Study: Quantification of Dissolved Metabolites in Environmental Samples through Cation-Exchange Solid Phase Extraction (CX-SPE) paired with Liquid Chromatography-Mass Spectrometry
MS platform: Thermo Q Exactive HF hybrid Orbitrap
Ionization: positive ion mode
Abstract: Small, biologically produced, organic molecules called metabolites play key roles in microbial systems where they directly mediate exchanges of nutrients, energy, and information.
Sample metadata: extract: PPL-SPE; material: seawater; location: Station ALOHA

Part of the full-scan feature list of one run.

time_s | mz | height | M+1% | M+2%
938 | 143.118 | 1.6e4 | - | -
940 | 95.044 | 1.7e4 | - | -
941 | 193.002 | 3.9e4 | - | -
943 | 213.094 | 1.6e4 | - | -
944 | 178.986 | 3.1e4 | - | -
944 | 230.916 | 2.3e4 | - | -
944 | 164.971 | 1.8e4 | - | -
944 | 180.982 | 1.6e4 | - | -
945 | 112.062 | 7.0e4 | - | -
946 | 207.018 | 3.9e4 | - | -
946 | 70.041 | 2.2e4 | - | -
946 | 97.051 | 1.8e4 | - | -
946 | 85.051 | 1.6e4 | - | -
946 | 208.934 | 2.2e4 | - | -
949 | 141.983 | 2.2e4 | - | -
950 | 156.991 | 3.1e4 | - | -
951 | 139.988 | 5.0e4 | - | -
951 | 194.997 | 1.6e4 | - | -
952 | 214.984 | 1.8e4 | - | -
955 | 115.964 | 2.0e4 | - | -
967 | 382.877 | 2.7e4 | - | -
969 | 162.907 | 1.8e4 | - | -
971 | 184.889 | 3.8e4 | - | -
973 | 125.038 | 1.3e5 | - | -
980 | 105.045 | 5.2e4 | - | -
980 | 369.101 | 1.6e4 | - | -
982 | 203.139 | 1.9e4 | - | -
983 | 396.916 | 2.4e4 | - | -
983 | 167.093 | 1.6e4 | - | -
984 | 91.030 | 1.5e5 | - | -
984 | 155.087 | 4.6e4 | - | -
986 | 125.038 | 1.3e5 | - | -
987 | 105.045 | 5.2e4 | - | -
987 | 294.952 | 4.0e4 | - | -
989 | 126.970 | 2.7e4 | - | -
995 | 312.276 | 1.8e4 | - | -
996 | 256.059 | 1.9e4 | - | -
997 | 105.045 | 5.0e4 | - | -
999 | 252.025 | 1.8e4 | - | -
1000 | 401.887 | 1.7e4 | - | -
1001 | 404.859 | 1.7e4 | - | -
1015 | 212.033 | 4.5e4 | - | -
1016 | 166.975 | 2.8e4 | - | -
1017 | 133.097 | 4.0e4 | - | -
1017 | 304.900 | 2.2e4 | - | -
1026 | 153.090 | 1.3e5 | - | -
1026 | 120.056 | 2.6e4 | - | -
1026 | 70.041 | 2.4e4 | - | -
1026 | 97.051 | 2.1e4 | - | -
1027 | 112.062 | 5.8e4 | - | -
1027 | 96.056 | 5.1e4 | - | -
1028 | 250.025 | 1.9e4 | - | -
1029 | 212.074 | 4.2e4 | - | -
1030 | 422.869 | 2.8e4 | - | -
1031 | 322.910 | 3.7e4 | - | -
1035 | 95.044 | 2.0e4 | - | -
1036 | 164.107 | 1.7e4 | - | -
1037 | 126.078 | 2.4e4 | - | -
1041 | 400.887 | 5.3e4 | - | -
1041 | 180.102 | 1.7e4 | - | -
1042 | 125.038 | 1.4e5 | - | -
1046 | 150.091 | 1.8e4 | - | -
1047 | 266.915 | 2.2e4 | - | -
1049 | 244.933 | 3.4e4 | - | -
1049 | 399.891 | 1.7e4 | - | -
1050 | 151.035 | 2.0e4 | - | -
1051 | 176.139 | 1.9e4 | - | -
1054 | 278.903 | 2.6e4 | - | -
1057 | 104.107 | 6.8e4 | - | -
1061 | 189.020 | 2.5e4 | - | -
1064 | 104.071 | 1.4e5 | - | -
1067 | 212.074 | 3.3e4 | - | -
1070 | 82.945 | 1.7e4 | - | -
1078 | 344.892 | 2.1e4 | - | -
1078 | 369.101 | 1.6e4 | - | -
1085 | 268.250 | 1.7e4 | - | -
1095 | 151.035 | 1.9e4 | - | -
1096 | 112.062 | 7.0e4 | - | -
1096 | 97.051 | 1.8e4 | - | -
1097 | 85.051 | 1.8e4 | - | -
1098 | 120.056 | 2.9e4 | - | -
1098 | 70.041 | 2.4e4 | - | -
1102 | 102.092 | 1.2e5 | - | -
1103 | 212.074 | 4.6e4 | - | -
1103 | 130.123 | 4.6e4 | - | -
1103 | 226.122 | 1.6e4 | - | -
1104 | 134.118 | 1.7e4 | - | -
1109 | 148.061 | 2.4e4 | - | -
1110 | 74.061 | 1.5e5 | - | -
1110 | 269.125 | 1.5e5 | - | -
1110 | 95.044 | 1.7e4 | - | -
1114 | 61.068 | 4.0e4 | - | -
1118 | 60.067 | 9.7e4 | - | -
1119 | 125.038 | 1.4e5 | - | -
1123 | 126.078 | 2.5e4 | - | -
1127 | 164.007 | 9.9e4 | - | -
1128 | 61.061 | 5.3e4 | - | -
1134 | 202.180 | 2.2e4 | - | -
1141 | 97.051 | 1.8e4 | - | -
1145 | 74.061 | 1.4e5 | - | -
1154 | 221.017 | 3.4e4 | - | -
1158 | 167.107 | 1.7e4 | - | -
1165 | 285.228 | 2.1e4 | - | -
1168 | 424.864 | 1.7e4 | - | -
1172 | 166.064 | 9.1e4 | - | -
1174 | 140.959 | 2.7e4 | - | -
1183 | 198.001 | 6.1e4 | - | -
1184 | 74.061 | 1.5e5 | - | -
1194 | 181.034 | 9.3e4 | - | -
1196 | 175.119 | 2.8e4 | - | -
1202 | 146.926 | 1.6e4 | - | -
1204 | 166.046 | 3.6e4 | - | -
1213 | 165.071 | 2.3e4 | - | -
1213 | 296.052 | 2.2e4 | - | -
1219 | 292.876 | 3.0e4 | - | -
1219 | 117.102 | 1.7e4 | - | -
1220 | 186.912 | 2.6e4 | - | -
1225 | 102.022 | 2.1e4 | - | -
1225 | 124.004 | 1.8e4 | - | -
1227 | 108.045 | 1.7e4 | - | -
1230 | 126.078 | 2.3e4 | - | -
1235 | 188.942 | 3.0e4 | - | -
1236 | 262.903 | 2.0e4 | - | -
1237 | 84.012 | 1.9e4 | - | -
1237 | 288.883 | 1.7e4 | - | -
1242 | 102.013 | 3.7e4 | - | -
1242 | 119.040 | 7.3e4 | - | -
1242 | 164.930 | 2.2e4 | - | -
1243 | 230.916 | 2.7e4 | - | -
1243 | 95.044 | 1.8e4 | - | -
1244 | 179.990 | 1.7e4 | - | -
1245 | 376.849 | 2.4e4 | - | -
1246 | 452.880 | 2.4e4 | - | -
1246 | 218.936 | 2.1e4 | - | -
1248 | 226.904 | 2.4e4 | - | -
1251 | 165.067 | 6.7e4 | - | -
1251 | 297.960 | 2.3e4 | - | -
1251 | 362.023 | 1.8e4 | - | -
1252 | 142.004 | 1.7e4 | - | -
1256 | 82.014 | 9.3e4 | - | -
1256 | 223.977 | 1.8e4 | - | -
1257 | 418.893 | 1.7e4 | - | -
1257 | 380.900 | 1.6e4 | - | -
1260 | 227.937 | 1.6e4 | - | -
1260 | 274.944 | 1.6e4 | - | -
1263 | 161.050 | 9.9e4 | - | -
1263 | 120.024 | 7.5e4 | - | -
1263 | 151.035 | 2.8e4 | - | -
1264 | 318.900 | 3.9e4 | - | -
1265 | 124.041 | 1.4e5 | - | -
1265 | 274.910 | 1.3e5 | - | -
1265 | 226.936 | 9.4e4 | - | -
1265 | 270.885 | 7.3e4 | - | -
1265 | 375.937 | 2.1e4 | - | -
1265 | 328.875 | 2.1e4 | - | -
1265 | 290.884 | 2.1e4 | - | -
1265 | 70.041 | 2.0e4 | - | -
1265 | 136.950 | 1.9e4 | - | -
1265 | 122.970 | 1.7e4 | - | -
1266 | 118.035 | 1.9e4 | - | -
1267 | 380.874 | 2.2e4 | - | -
1268 | 402.883 | 3.0e4 | - | -
1268 | 300.885 | 2.7e4 | - | -
1269 | 180.044 | 6.9e4 | - | -
1271 | 374.903 | 4.3e4 | - | -
1271 | 162.929 | 3.7e4 | - | -
1271 | 240.918 | 2.0e4 | - | -
1272 | 308.885 | 1.8e4 | - | -
1273 | 94.046 | 9.2e4 | - | -
1273 | 139.123 | 5.3e4 | - | -
1273 | 80.948 | 4.3e4 | - | -
1275 | 398.872 | 1.8e4 | - | -
1276 | 268.894 | 3.5e4 | - | -
1276 | 140.971 | 1.7e4 | - | -
1277 | 138.091 | 1.2e5 | - | -
1277 | 182.077 | 8.5e4 | - | -
1277 | 292.908 | 6.1e4 | - | -
1277 | 124.044 | 4.6e4 | - | -
1277 | 222.911 | 4.2e4 | - | -
1277 | 250.892 | 3.2e4 | - | -
1277 | 137.050 | 2.7e4 | - | -
1277 | 446.846 | 1.6e4 | - | -
1278 | 202.922 | 6.2e4 | - | -
1278 | 187.945 | 3.1e4 | - | -
1279 | 179.060 | 2.1e4 | - | -
1280 | 120.972 | 9.0e4 | - | -
1280 | 340.882 | 5.9e4 | - | -
1280 | 310.877 | 5.1e4 | - | -
1280 | 159.061 | 2.8e4 | - | -
1280 | 174.001 | 2.0e4 | - | -
1280 | 163.033 | 2.0e4 | - | -
1280 | 101.026 | 1.9e4 | - | -
1280 | 298.909 | 1.7e4 | - | -
1280 | 222.879 | 1.7e4 | - | -
1281 | 122.006 | 1.0e5 | - | -
1281 | 296.926 | 2.6e4 | - | -
1281 | 157.028 | 2.6e4 | - | -
1281 | 121.966 | 2.5e4 | - | -
1281 | 203.956 | 2.1e4 | - | -
1282 | 100.025 | 1.1e5 | - | -
1282 | 143.048 | 4.5e4 | - | -
1282 | 296.918 | 3.2e4 | - | -
1282 | 160.023 | 1.6e4 | - | -
1283 | 358.881 | 2.8e4 | - | -
1283 | 82.538 | 2.1e4 | - | -
1283 | 351.937 | 2.0e4 | - | -
1283 | 218.949 | 1.6e4 | - | -
1285 | 116.002 | 2.6e4 | - | -
1285 | 94.546 | 1.7e4 | - | -
1286 | 197.017 | 4.1e4 | - | -
1286 | 129.957 | 2.9e4 | - | -
1286 | 184.920 | 2.3e4 | - | -
1287 | 130.958 | 2.1e4 | - | -
1287 | 202.933 | 1.8e4 | - | -
1290 | 96.958 | 3.2e4 | - | -
1290 | 464.844 | 2.1e4 | - | -
1290 | 438.842 | 1.9e4 | - | -
1292 | 77.039 | 4.3e4 | - | -
